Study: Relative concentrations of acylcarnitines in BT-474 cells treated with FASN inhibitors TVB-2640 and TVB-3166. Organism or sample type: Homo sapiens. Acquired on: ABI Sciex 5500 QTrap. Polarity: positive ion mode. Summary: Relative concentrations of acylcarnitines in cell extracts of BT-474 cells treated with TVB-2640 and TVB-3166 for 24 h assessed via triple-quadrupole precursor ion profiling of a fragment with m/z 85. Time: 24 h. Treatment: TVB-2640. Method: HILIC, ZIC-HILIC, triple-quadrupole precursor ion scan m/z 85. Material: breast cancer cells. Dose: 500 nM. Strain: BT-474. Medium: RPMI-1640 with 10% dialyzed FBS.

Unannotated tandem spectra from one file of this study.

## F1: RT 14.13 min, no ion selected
189.90 | 167; 201.10 | 167; 208.20 | 1000; 211.30 | 167; 213.30 | 167; 217.20 | 500; 228.20 | 250; 241.40 | 167; 335.20 | 250; 353.20 | 250

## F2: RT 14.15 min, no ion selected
185.30 | 600; 186.30 | 600; 202.00 | 800; 202.50 | 600; 207.90 | 1000; 208.23 | 1000; 233.30 | 800; 289.30 | 1000; 303.10 | 600; 426.00 | 600

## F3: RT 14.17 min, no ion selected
185.40 | 1000; 190.60 | 400; 211.00 | 600; 211.30 | 400; 212.10 | 800; 213.20 | 400; 215.40 | 400; 216.00 | 400; 252.40 | 800; 271.00 | 600

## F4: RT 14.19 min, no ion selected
186.10 | 333; 187.90 | 500; 193.80 | 333; 197.90 | 500; 200.00 | 333; 203.10 | 500; 228.00 | 500; 238.90 | 1000; 248.10 | 500; 343.00 | 500

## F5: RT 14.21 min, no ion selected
185.36 | 600; 186.25 | 600; 208.10 | 600; 227.00 | 1000; 229.10 | 800; 263.46 | 600; 266.50 | 800; 267.30 | 600; 306.50 | 800; 319.10 | 600

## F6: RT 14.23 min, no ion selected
185.30 | 600; 186.00 | 600; 205.50 | 600; 208.23 | 1000; 208.50 | 600; 209.20 | 600; 211.20 | 800; 213.10 | 600; 214.44 | 600; 218.30 | 600

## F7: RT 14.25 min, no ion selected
187.00 | 400; 188.90 | 400; 190.40 | 600; 202.40 | 800; 202.60 | 400; 207.80 | 600; 208.00 | 1000; 208.40 | 400; 288.30 | 800; 419.10 | 1000

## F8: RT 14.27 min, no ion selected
185.00 | 400; 186.30 | 400; 208.02 | 1000; 208.30 | 600; 216.70 | 600; 219.20 | 600; 227.20 | 800; 257.00 | 600; 306.30 | 600; 371.80 | 600

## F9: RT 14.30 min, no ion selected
185.30 | 250; 186.20 | 250; 191.30 | 250; 198.30 | 250; 202.50 | 250; 208.17 | 250; 211.00 | 1000; 262.30 | 500; 292.24 | 375; 419.80 | 375

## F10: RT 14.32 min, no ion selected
187.30 | 667; 187.97 | 667; 189.20 | 667; 197.20 | 667; 200.00 | 667; 200.70 | 667; 203.80 | 667; 210.30 | 667; 231.90 | 1000; 306.10 | 1000

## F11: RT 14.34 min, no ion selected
185.34 | 1000; 188.10 | 667; 208.50 | 667; 214.40 | 667; 216.00 | 667; 216.60 | 667; 230.10 | 667; 255.90 | 667; 262.80 | 1000; 309.20 | 667

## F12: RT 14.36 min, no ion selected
194.20 | 600; 199.10 | 400; 202.16 | 600; 204.50 | 400; 208.42 | 400; 210.94 | 1000; 217.10 | 400; 224.60 | 400; 253.20 | 400; 420.20 | 600
